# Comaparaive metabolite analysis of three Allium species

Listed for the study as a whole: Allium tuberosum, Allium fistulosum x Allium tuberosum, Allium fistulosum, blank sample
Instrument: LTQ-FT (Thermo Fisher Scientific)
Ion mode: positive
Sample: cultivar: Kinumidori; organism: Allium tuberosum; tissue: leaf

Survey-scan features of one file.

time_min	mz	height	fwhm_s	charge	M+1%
23.47	558.586	3.6e4	18	-	-
23.47	539.627	1.9e4	13	-	-
23.47	496.218	1.8e4	8	-	-
23.50	249.207	3.6e4	12	-	-
23.50	521.259	2.9e4	13	-	-
23.50	387.014	1.7e4	15	-	-
23.50	309.998	1.5e4	40	-	-
23.50	610.305	1.3e4	211	-	-
23.56	541.281	1.8e4	13	-	-
23.56	578.311	1.7e4	39	-	-
23.58	558.920	1.6e4	7	-	-
23.61	142.098	3.9e4	12	-	-
23.61	537.150	2.4e4	47	-	-
23.64	282.101	3.2e4	47	-	-
23.64	463.128	1.7e4	12	-	-
23.67	481.264	2.6e4	32	-	-
23.67	1131.452	2.2e4	10	-	-
23.67	223.064	1.7e4	59	-	-
23.70	540.613	3.9e4	17	-	-
23.73	810.934	4.0e4	18	-	-
23.73	235.183	1.5e4	12	-	-
23.76	494.260	1.6e4	18	-	-
23.79	241.075	6.7e4	13	-	-
23.79	195.088	1.8e4	27	-	-
23.82	460.226	5.5e4	25	-	-
23.82	431.081	1.6e4	16	-	-
23.82	1146.754	1.4e4	33	-	-
23.85	466.080	6.2e4	10	-	-
23.85	969.376	5.4e4	9	-	-
23.85	224.186	1.6e4	32	-	-
23.88	388.160	8.6e4	10	-	-
23.88	384.129	5.4e4	10	-	-
23.88	425.053	5.1e4	10	-	-
23.88	208.082	2.3e4	20	-	-
23.88	519.316	1.7e4	17	-	-
23.88	578.312	1.7e4	20	-	-
23.88	1118.688	1.7e4	13	-	-
23.88	459.230	1.6e4	46	-	-
23.88	459.208	1.5e4	31	-	-
23.92	443.228	3.6e4	9	-	-
23.92	680.198	2.6e4	7	-	-
23.92	190.071	1.8e4	49	-	-
23.92	224.009	1.2e4	22	-	-
23.95	230.085	2.3e4	9	-	-
23.95	572.179	1.9e4	27	-	-
23.95	242.074	1.3e4	27	-	-
23.98	999.373	4.5e4	27	1	62
24.00	249.206	4.3e4	14	-	-
24.00	236.184	4.1e4	61	-	-
24.00	611.169	1.2e4	56	-	-
24.03	241.074	7.7e4	32	-	-
24.03	579.207	6.1e4	7	-	-
24.03	142.098	4.3e4	12	-	-
24.03	282.101	2.8e4	11	-	-
24.06	541.281	1.7e4	22	-	-
24.09	985.394	5.7e4	7	1	51
24.12	306.999	4.4e4	80	-	-
24.12	391.284	2.4e4	131	-	-
24.15	787.208	6.9e4	7	-	-
24.15	195.088	2.2e4	17	-	-
24.15	419.191	1.3e4	13	-	-
24.18	333.104	3.4e4	101	-	-
24.21	377.041	5.2e4	57	-	-
24.21	142.097	4.5e4	54	-	-
24.21	610.294	2.8e4	44	-	-
24.21	198.185	2.1e4	58	-	-
24.21	223.064	1.8e4	24	-	-
24.21	308.000	1.7e4	40	-	-
24.21	610.259	1.5e4	22	-	-
24.24	249.206	3.6e4	34	-	-
24.24	605.317	1.8e4	12	-	-
24.24	241.076	1.4e4	24	-	-
24.24	267.236	1.3e4	10	-	-
24.27	478.265	7.5e4	14	1	33
24.27	680.198	4.4e4	8	-	-
24.27	376.042	3.6e4	53	1	22
24.27	380.037	1.3e4	19	-	-
24.30	309.998	1.7e4	34	-	-
24.32	357.062	8.0e4	123	-	-
24.32	460.034	1.3e4	45	-	-
24.32	461.222	1.2e4	15	-	-
24.35	541.281	1.6e4	10	-	-
24.35	294.264	1.4e4	23	-	-
24.38	386.015	7.0e4	133	-	-
24.38	195.088	1.9e4	9	-	-
24.38	554.176	1.7e4	56	-	-
24.38	378.029	1.2e4	17	-	-
24.41	599.226	8.6e4	9	-	-
24.41	142.097	4.8e4	14	-	-
24.41	445.243	4.2e4	7	-	-
24.41	266.233	3.5e4	125	-	-
24.41	561.163	1.3e4	10	-	-
24.44	463.254	5.2e4	7	-	-
24.44	269.810	2.0e4	11	-	-
24.47	378.039	2.4e4	16	-	-
24.47	376.032	1.7e4	14	-	-
24.50	235.182	3.0e4	15	-	-
24.50	812.420	2.4e4	71	-	-
24.50	1118.690	1.3e4	10	-	-
24.56	358.061	1.7e4	48	-	-
24.58	1146.756	1.7e4	12	-	-
24.61	306.999	4.1e4	30	-	-
24.61	419.191	2.3e4	31	-	-
24.61	818.915	2.1e4	31	-	-
24.64	241.075	7.9e4	7	-	-
24.64	431.118	5.2e4	7	-	-
24.64	190.071	2.3e4	68	-	-
24.67	208.082	2.0e4	43	-	-
24.67	376.031	1.9e4	47	-	-
24.70	593.150	6.9e4	12	1	35
24.70	445.243	3.5e4	10	-	-
24.70	1187.103	2.5e4	9	-	-
24.70	610.177	2.4e4	15	-	-
24.72	142.098	5.2e4	22	-	-
24.72	1187.304	2.6e4	12	-	-
24.72	359.750	2.0e4	26	-	-
24.75	249.206	3.1e4	18	-	-
24.75	198.185	2.0e4	48	-	-
24.75	359.743	1.9e4	14	-	-
24.75	1206.313	1.8e4	9	-	-
24.75	578.310	1.5e4	14	-	-
24.78	810.376	3.8e4	117	2	82
24.81	178.036	3.3e4	12	-	-
24.81	539.621	2.4e4	35	-	-
24.81	269.809	1.7e4	29	-	-
24.87	533.129	3.2e4	19	-	-
24.87	208.082	1.7e4	35	-	-
24.90	607.202	5.9e4	7	-	-
24.90	142.097	5.0e4	35	-	-
24.90	540.612	3.5e4	47	-	-
24.90	269.812	2.0e4	36	-	-
24.90	316.093	1.6e4	9	-	-
24.93	505.265	4.7e4	7	-	-
24.93	522.291	4.6e4	5	-	-
24.96	302.020	2.6e4	45	-	-
24.96	423.222	1.9e4	18	-	-
24.96	378.029	1.6e4	63	-	-
24.99	610.294	2.6e4	20	-	-
25.05	1091.982	3.3e4	15	-	-
25.08	699.112	7.5e4	13	-	-
25.08	350.060	6.2e4	11	-	-
25.08	545.129	4.8e4	9	-	-
25.08	1171.413	2.3e4	17	-	-
25.08	564.133	2.1e4	11	-	-
25.11	563.149	3.8e4	15	-	-
25.11	527.119	3.3e4	13	-	-
25.11	782.099	2.7e4	11	-	-
25.14	236.184	4.6e4	15	-	-
25.14	306.999	3.7e4	38	-	-
25.14	811.379	1.8e4	43	-	-
25.14	428.041	1.4e4	22	-	-
25.17	195.088	2.2e4	55	-	-
25.20	249.206	4.4e4	156	-	-
25.20	810.935	4.2e4	24	-	-
25.20	625.343	3.4e4	9	-	-
25.20	1272.253	3.1e4	11	-	-
25.20	1271.999	2.2e4	9	-	-
25.20	215.849	1.5e4	15	-	-
25.24	558.586	2.2e4	63	-	-
25.30	236.184	3.7e4	16	-	-
25.33	658.086	5.1e4	20	-	-
25.33	427.042	4.2e4	140	-	-
25.33	378.039	2.9e4	47	-	-
25.33	431.080	2.6e4	45	-	-
25.36	333.103	2.8e4	31	-	-
25.36	558.920	2.6e4	9	-	-
25.36	460.034	1.7e4	25	-	-
25.36	1101.663	1.5e4	25	-	-
25.42	545.129	3.3e4	16	-	-
25.42	659.089	2.2e4	31	-	-
25.42	643.241	1.7e4	7	-	-
25.42	224.013	1.5e4	36	-	-
25.45	1070.100	6.8e4	5	-	-
25.45	142.097	5.4e4	21	-	-
25.45	454.113	4.9e4	9	-	-
25.45	419.191	3.0e4	20	-	-
25.45	223.064	2.9e4	45	-	-
25.45	1070.163	2.8e4	12	-	-
25.48	376.032	2.2e4	56	-	-
25.48	805.330	2.1e4	11	-	-
25.48	359.746	2.1e4	29	-	-
25.48	818.914	1.7e4	20	-	-
25.50	459.223	4.5e4	12	-	-
25.50	951.388	1.6e4	7	-	-
25.50	378.029	1.4e4	20	-	-
25.53	463.131	1.4e4	41	-	-
25.60	386.040	2.4e4	5	-	-
25.60	436.218	2.0e4	14	-	-
25.62	369.013	6.7e4	13	-	-
25.62	269.809	1.7e4	76	-	-
25.65	895.361	4.6e4	9	-	-
25.65	811.383	1.6e4	70	-	-
25.65	609.241	1.2e4	70	-	-
25.68	359.749	2.3e4	39	-	-
25.68	380.036	1.7e4	59	-	-
25.68	309.997	1.6e4	13	-	-
25.71	807.344	2.8e4	7	-	-
25.71	445.243	2.7e4	7	-	-
25.71	818.412	2.0e4	25	-	-
25.71	578.311	1.3e4	16	-	-
25.74	643.241	4.0e4	9	-	-
25.74	593.151	1.4e4	11	-	-
25.84	269.812	2.1e4	56	-	-
25.87	442.280	7.8e4	9	-	-
25.87	446.111	5.9e4	7	-	-
25.87	215.848	1.5e4	14	-	-
25.89	369.013	7.4e4	8	-	-
25.92	418.280	5.7e4	9	-	-
25.92	386.039	3.1e4	9	-	-
25.92	470.357	1.5e4	29	-	-
25.95	142.097	4.5e4	25	-	-
25.95	266.232	3.5e4	18	-	-
25.95	437.238	3.0e4	13	-	-
25.95	380.036	1.5e4	20	-	-
26.01	376.031	2.0e4	41	1	38
26.04	580.166	2.7e4	31	-	-
26.04	558.919	2.4e4	13	-	-
26.04	1123.674	1.6e4	16	-	-
26.07	461.238	3.9e4	7	-	-
26.07	628.194	1.5e4	41	-	-
26.11	540.947	4.6e4	57	3	49
26.11	239.212	1.7e4	93	-	-
26.13	281.109	5.2e4	7	-	-
26.13	525.163	3.2e4	7	-	-
26.13	810.886	2.9e4	23	-	-
26.16	195.088	1.8e4	36	-	-
26.19	142.097	4.9e4	31	-	-
26.19	142.098	1.4e4	9	-	-
26.19	811.937	1.2e4	16	-	-
26.23	227.983	1.8e4	49	-	-
26.25	378.026	1.5e4	50	-	-
26.29	488.212	7.4e4	9	-	-
26.29	525.105	7.3e4	9	-	-
26.29	589.322	4.1e4	7	-	-
26.29	1120.728	2.0e4	52	-	-
26.29	643.241	1.7e4	22	-	-
26.32	437.238	8.2e4	11	-	-
26.32	539.622	2.3e4	74	-	-
26.32	491.158	2.2e4	9	-	-
26.32	563.131	1.3e4	29	-	-
26.35	463.254	4.9e4	7	-	-
26.38	376.042	3.9e4	39	-	-
26.38	558.585	2.8e4	11	-	-
26.41	224.012	5.7e4	26	-	-
26.44	1495.673	2.1e4	18	-	-
26.47	430.171	5.4e4	9	-	-
26.47	1119.725	5.0e4	263	-	-
26.47	395.133	3.2e4	7	-	-
26.47	1021.418	2.3e4	11	-	-
26.47	609.240	1.2e4	10	-	-
26.50	224.012	5.9e4	10	-	-
26.50	811.437	2.1e4	84	-	-
26.50	810.844	1.2e4	53	-	-
26.52	628.194	1.6e4	40	-	-
26.52	463.130	1.6e4	32	-	-
26.58	861.264	7.1e4	8	1	38
26.61	381.035	3.6e4	129	-	-
26.61	1146.752	1.2e4	19	-	-
26.63	142.098	4.8e4	12	-	-
26.63	266.232	4.3e4	100	-	-
26.63	486.085	3.1e4	9	-	-
26.66	810.399	8.5e4	449	-	-
26.66	481.228	2.8e4	10	-	-
26.70	224.185	5.9e4	9	-	-
26.70	491.157	3.7e4	7	-	-
26.70	347.085	1.7e4	14	-	-
26.70	269.807	1.5e4	15	-	-
26.73	242.074	2.0e4	37	-	-
26.73	643.241	1.6e4	15	-	-
26.75	142.097	3.5e4	8	-	-
26.78	207.159	4.3e4	11	-	-
26.78	376.042	4.1e4	11	-	-
26.81	539.610	2.1e4	20	-	-
26.81	269.812	1.8e4	15	-	-
26.83	224.012	6.6e4	22	-	-
26.83	1123.676	1.6e4	17	-	-
26.83	359.741	1.4e4	15	-	-
26.83	241.069	1.2e4	22	-	-
26.92	282.101	5.7e4	32	-	-
26.92	223.064	3.0e4	93	-	-
26.94	266.233	3.2e4	12	-	-
26.94	463.130	1.3e4	24	-	-
27.00	605.317	2.4e4	9	-	-
27.00	578.311	2.4e4	35	-	-
27.03	818.912	1.9e4	22	-	-
27.08	224.012	6.3e4	9	-	-
27.08	540.947	6.0e4	203	-	-
27.08	810.895	3.9e4	12	-	-
27.08	485.238	3.4e4	7	-	-
27.11	949.371	3.5e4	7	-	-
27.14	142.097	4.8e4	31	-	-
27.17	224.012	6.0e4	21	-	-
27.17	578.812	1.7e4	16	-	-
27.20	224.186	2.5e4	45	-	-
27.20	198.185	2.1e4	55	-	-
27.23	1118.722	7.7e4	270	-	-
27.23	389.111	2.7e4	53	-	-
27.29	224.012	7.6e4	9	-	-
27.29	356.189	6.7e4	9	-	-
27.29	316.092	2.4e4	41	-	-
27.29	382.029	2.0e4	89	-	-
27.29	359.746	1.8e4	16	-	-
27.35	224.012	6.3e4	12	-	-
27.35	1123.677	1.5e4	28	-	-
27.38	227.983	2.2e4	67	-	-
27.38	628.194	1.5e4	32	-	-
27.41	586.322	3.8e4	18	-	-
27.41	195.088	2.1e4	34	-	-
27.41	554.175	1.8e4	36	-	-
27.47	142.097	4.2e4	22	-	-
27.47	610.260	1.8e4	54	-	-
27.50	282.101	5.8e4	43	-	-
27.53	539.616	2.3e4	41	-	-
27.53	269.815	1.9e4	14	-	-
27.53	359.748	1.7e4	23	-	-
27.56	1102.852	8.4e4	18	2	104
27.56	377.041	6.3e4	172	-	-
27.56	391.284	2.2e4	44	-	-
27.56	811.937	1.5e4	22	-	-
27.59	460.126	2.7e4	7	-	-
27.59	893.468	2.0e4	13	-	-
27.62	539.627	2.1e4	23	-	-
27.65	236.184	5.2e4	38	-	-
27.65	376.042	4.4e4	14	-	-
27.65	1102.601	2.7e4	22	-	-
27.68	1103.854	3.9e4	18	-	-
27.68	818.412	2.3e4	60	2	89
27.68	625.274	1.4e4	27	-	-
27.68	810.845	1.3e4	90	-	-
27.71	630.311	4.1e4	11	-	-
27.71	606.310	1.8e4	18	-	-
27.74	589.322	2.5e4	9	-	-
27.74	810.950	2.1e4	15	-	-
27.77	142.098	3.5e4	9	-	-
27.86	269.811	1.8e4	32	-	-
27.86	578.813	1.6e4	18	-	-
27.89	377.041	5.8e4	23	-	-
27.89	142.097	4.6e4	38	-	-
27.89	266.232	3.6e4	14	-	-
27.89	374.160	3.1e4	10	-	-
27.89	463.130	2.0e4	42	-	-
27.92	382.029	2.3e4	28	-	-
27.92	609.240	1.5e4	84	-	-
27.92	239.212	1.3e4	10	-	-
27.94	242.074	2.3e4	73	-	-
27.94	242.078	1.3e4	24	-	-
27.97	224.186	2.4e4	8	-	-
27.97	610.304	1.7e4	73	-	-
28.00	223.064	3.2e4	35	-	-
28.00	539.614	2.0e4	17	-	-
28.03	221.066	3.8e4	10	-	-
28.03	558.919	2.6e4	58	-	-
28.05	198.185	2.1e4	15	-	-
28.05	628.195	1.3e4	34	-	-
28.08	609.260	6.2e4	123	-	-
28.08	376.042	4.6e4	13	-	-
28.08	505.099	1.4e4	43	-	-
28.14	223.064	3.2e4	19	-	-
28.17	805.328	2.6e4	7	-	-
28.17	242.074	2.5e4	12	-	-
28.17	1495.680	1.9e4	22	-	-
28.17	359.744	1.7e4	31	-	-
28.17	269.810	1.6e4	15	-	-
28.19	308.000	2.1e4	32	-	-
28.19	241.070	1.5e4	43	-	-
28.28	315.096	1.5e4	57	-	-
28.31	236.184	6.4e4	41	-	-
28.31	376.028	3.3e4	216	-	-
28.31	309.998	1.9e4	137	-	-
28.34	142.097	4.2e4	24	-	-
28.34	264.090	2.5e4	94	-	-
28.34	359.749	2.0e4	33	-	-
28.34	215.850	1.6e4	19	-	-
28.39	224.012	6.5e4	9	-	-
28.39	471.150	2.5e4	12	-	-
28.48	529.148	7.4e4	9	-	-
28.48	488.121	6.1e4	11	-	-
28.48	269.811	1.9e4	24	-	-
28.48	359.752	1.5e4	21	-	-
28.51	589.322	3.3e4	11	-	-
28.51	1006.498	2.3e4	9	2	115
28.51	554.175	1.4e4	18	-	-
28.54	309.997	1.7e4	42	-	-
28.57	541.281	3.3e4	31	-	-
28.57	239.212	1.2e4	24	-	-
28.60	541.136	6.0e4	7	-	-
28.60	504.244	4.5e4	10	-	-
28.60	243.071	2.9e4	47	-	-
28.66	198.185	1.6e4	17	-	-
28.71	419.191	2.3e4	10	-	-
28.77	269.809	1.3e4	7	-	-
28.80	142.097	3.6e4	26	-	-
28.80	558.920	3.1e4	33	-	-
28.80	376.032	2.6e4	202	-	-
28.80	821.359	2.1e4	17	-	-
28.86	224.012	7.7e4	7	-	-
28.86	198.185	2.0e4	25	-	-
28.89	269.812	1.7e4	26	-	-
28.91	224.012	7.7e4	21	-	-
28.91	382.029	2.0e4	16	-	-
